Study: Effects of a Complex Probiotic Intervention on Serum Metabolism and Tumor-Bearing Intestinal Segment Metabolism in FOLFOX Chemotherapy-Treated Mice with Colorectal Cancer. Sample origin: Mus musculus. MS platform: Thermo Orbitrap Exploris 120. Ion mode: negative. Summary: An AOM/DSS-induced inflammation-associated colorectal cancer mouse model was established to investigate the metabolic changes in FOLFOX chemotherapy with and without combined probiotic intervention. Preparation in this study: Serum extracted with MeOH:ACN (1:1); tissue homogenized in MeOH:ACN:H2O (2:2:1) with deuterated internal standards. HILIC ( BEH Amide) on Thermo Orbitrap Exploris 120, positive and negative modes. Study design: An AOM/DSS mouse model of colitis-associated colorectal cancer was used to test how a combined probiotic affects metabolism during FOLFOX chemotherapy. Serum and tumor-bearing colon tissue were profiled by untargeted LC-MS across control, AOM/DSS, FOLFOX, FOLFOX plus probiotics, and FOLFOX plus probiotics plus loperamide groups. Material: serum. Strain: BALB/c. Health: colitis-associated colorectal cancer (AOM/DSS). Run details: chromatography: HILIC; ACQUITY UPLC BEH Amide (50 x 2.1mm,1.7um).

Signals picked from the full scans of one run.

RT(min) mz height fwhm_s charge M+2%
1.50 220.031 1.8e5 5 - -
1.50 1091.268 1.6e5 27 2 -
1.50 890.007 1.6e5 27 - -
1.50 931.509 1.5e5 5 1 -
1.50 623.328 1.4e5 20 - -
1.50 947.336 1.3e5 15 - -
1.50 1092.015 1.2e5 6 - -
1.50 804.665 1.2e5 7 - -
1.50 354.984 1.1e5 13 - -
1.50 201.053 1.1e5 4 - -
1.50 496.991 1.1e5 5 - -
1.50 933.003 1.0e5 8 - -
1.51 158.033 1.4e6 5 - -
1.51 1033.679 4.1e5 29 - -
1.51 1034.344 3.2e5 29 - -
1.51 875.334 2.9e5 6 - -
1.51 1031.681 2.9e5 14 - -
1.51 1011.760 2.7e5 27 2 -
1.51 1107.011 2.2e5 29 1 -
1.51 891.505 2.2e5 27 1 -
1.51 904.257 2.1e5 28 - -
1.51 905.754 2.0e5 29 - -
1.51 1019.339 1.9e5 29 - -
1.51 196.047 1.9e5 4 - -
1.51 1131.017 1.6e5 14 - -
1.51 782.504 1.6e5 20 - -
1.51 1017.674 1.5e5 29 - -
1.51 902.758 1.4e5 19 - -
1.51 1024.510 1.3e5 19 - -
1.51 869.622 1.3e5 12 - -
1.52 945.007 9.4e5 29 - -
1.52 140.010 8.9e5 5 - -
1.52 1105.015 3.3e5 27 - -
1.52 730.998 2.8e5 28 - -
1.52 1005.685 2.4e5 5 1 -
1.52 945.341 2.4e5 29 - -
1.52 1049.017 2.4e5 29 - -
1.52 917.009 2.2e5 29 - -
1.52 1157.520 1.7e5 21 - -
1.52 767.998 1.5e5 13 - -
1.52 930.009 1.3e5 8 - -
1.52 1037.673 1.2e5 6 - -
1.52 1033.346 1.2e5 19 - -
1.52 1014.259 1.1e5 13 - -
1.52 768.661 9.8e4 6 - -
1.54 1017.342 5.2e5 27 - -
1.54 942.012 4.1e5 29 - -
1.54 930.759 2.8e5 28 - -
1.54 800.670 2.6e5 13 - -
1.54 1012.759 2.1e5 27 2 -
1.54 920.004 1.9e5 9 - -
1.54 915.511 1.8e5 22 - -
1.54 1103.018 1.8e5 29 2 -
1.54 1011.011 1.7e5 15 - -
1.54 766.666 1.7e5 30 - -
1.54 1143.270 1.6e5 15 - -
1.54 1009.265 1.5e5 26 - -
1.54 606.326 1.5e5 26 - -
1.54 771.250 1.3e5 5 - -
1.54 137.024 1.3e5 10 - -
1.54 877.754 1.3e5 9 - -
1.54 112.895 1.1e5 3 - -
1.54 836.750 1.1e5 14 - -
1.54 1105.765 1.1e5 7 - -
1.55 842.600 1.4e6 11 - -
1.55 843.600 1.2e6 12 1 -
1.55 980.010 5.2e5 29 - -
1.55 1016.677 4.8e5 29 - -
1.55 982.007 4.1e5 30 1 -
1.55 944.675 2.6e5 29 - -
1.55 932.257 2.4e5 20 - -
1.55 904.756 2.3e5 28 2 -
1.55 1052.512 2.2e5 19 - -
1.55 933.753 1.6e5 27 2 -
1.55 781.670 1.4e5 7 - -
1.55 732.496 1.2e5 21 - -
1.55 873.656 1.1e5 7 - -
1.55 870.011 9.7e4 8 - -
1.55 339.209 9.5e4 6 - -
1.55 211.001 9.2e4 9 - -
1.56 1078.014 3.1e5 28 2 -
1.56 1035.676 2.8e5 29 - -
1.56 916.509 2.2e5 29 - -
1.56 942.678 2.1e5 28 - -
1.56 1104.517 1.9e5 27 - -
1.56 1015.010 1.9e5 30 3 -
1.56 1173.765 1.6e5 26 - -
1.56 659.054 1.5e5 33 - -
1.56 948.501 1.5e5 27 2 -
1.56 1079.262 1.5e5 25 - -
1.56 550.659 9.3e4 5 - -
1.57 943.510 7.4e5 29 - -
1.57 1064.762 1.9e5 27 2 -
1.57 1158.018 1.9e5 29 - -
1.57 785.499 1.8e5 27 - -
1.57 840.495 1.5e5 10 - -
1.57 1184.021 1.5e5 22 - -
1.57 1081.508 1.4e5 8 - -
1.57 106.922 1.3e5 29 - -
1.57 837.751 1.3e5 9 - -
